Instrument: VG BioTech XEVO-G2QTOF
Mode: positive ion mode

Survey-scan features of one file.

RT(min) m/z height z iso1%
0.11 97.969 8.9e1 - -
0.26 97.967 7.6e1 - -
0.41 141.958 3.9e1 - -
0.69 97.967 9.2e1 - -
0.74 68.983 2.0e2 - -
0.75 110.008 6.8e2 1 13
0.75 66.020 7.4e1 - -
1.10 142.123 6.7e2 - -
1.13 111.080 6.4e1 - -
2.00 140.108 1.3e2 - -
2.00 200.122 5.7e1 - -
2.28 103.056 1.8e2 - -
2.28 120.081 1.1e3 1 10
2.29 103.052 1.0e2 - -
2.48 163.038 2.0e2 - -
2.68 163.038 4.1e3 - -
2.68 117.032 2.1e2 - -
2.74 146.031 5.5e1 - -
2.81 117.034 1.7e2 - -
2.87 145.029 1.1e2 - -
3.03 91.055 8.7e1 - -
3.13 145.030 8.7e1 - -
3.89 165.017 1.4e2 - -
3.89 304.067 1.1e2 - -
3.90 137.024 7.1e1 - -
3.91 303.049 2.7e3 1 17
3.92 153.019 2.9e2 - -
3.92 305.060 5.9e1 - -
3.92 155.052 2.5e1 - -
4.11 288.068 8.1e1 - -
4.12 121.034 3.9e1 - -
4.18 153.017 3.2e2 - -
4.19 287.055 2.7e3 1 12
4.23 165.021 3.9e1 - -
4.29 287.066 9.4e1 - -
4.38 287.051 2.3e2 - -
4.99 810.351 2.5e2 - -
5.25 265.160 5.7e1 - -
5.58 467.241 1.1e2 - -
5.58 413.208 4.6e1 - -
5.59 169.085 8.1e2 1 8
5.59 583.220 4.2e2 - -
5.59 503.274 1.5e2 - -
5.59 123.079 8.6e1 - -
5.59 584.236 8.9e1 1 59
5.59 503.268 7.8e1 - -
5.59 397.142 7.2e1 - -
5.59 125.058 6.7e1 - -
5.61 504.257 3.2e1 - -
5.75 169.086 2.1e2 - -
5.82 169.086 4.0e2 - -
5.88 123.081 2.7e2 - -
5.88 123.076 1.4e2 - -
6.04 169.083 1.4e2 - -
6.23 471.277 9.8e1 - -
6.25 169.087 1.2e2 - -
6.25 551.236 1.0e2 - -
6.87 169.084 5.5e2 - -
6.87 283.172 4.7e2 - -
6.87 301.180 1.3e2 - -
6.87 451.254 1.2e2 - -
6.88 469.257 7.2e2 - -
6.88 433.244 2.7e2 - -
6.89 155.087 3.7e1 - -
6.90 265.155 3.3e2 - -
6.90 433.220 4.0e1 - -
6.93 123.079 1.2e2 - -
7.44 149.025 4.9e2 - -
10.94 283.259 1.4e2 - -
10.95 81.071 5.3e1 - -
12.66 149.930 1.7e2 - -
12.66 147.924 3.1e1 - -
13.27 97.969 1.4e2 - -
13.36 97.969 1.4e2 - -
13.46 141.958 1.1e2 - -
13.53 97.971 9.3e1 - -
13.62 97.971 1.7e2 - -
13.64 141.960 1.5e2 - -
13.76 97.968 1.9e2 - -
13.77 141.958 1.4e2 - -
13.84 141.955 5.9e1 - -
13.88 141.963 6.0e1 - -
13.91 97.970 1.5e2 - -
13.98 97.967 2.2e2 - -
13.98 141.955 3.9e1 - -
14.00 141.960 5.3e1 - -
14.13 141.958 7.6e1 - -
14.22 97.969 1.5e2 - -
14.28 141.958 1.0e2 - -
14.39 141.958 7.5e1 - -
14.51 97.965 7.5e1 - -
14.60 97.967 1.4e2 - -
14.67 97.969 9.9e1 - -
14.81 141.961 6.4e1 - -
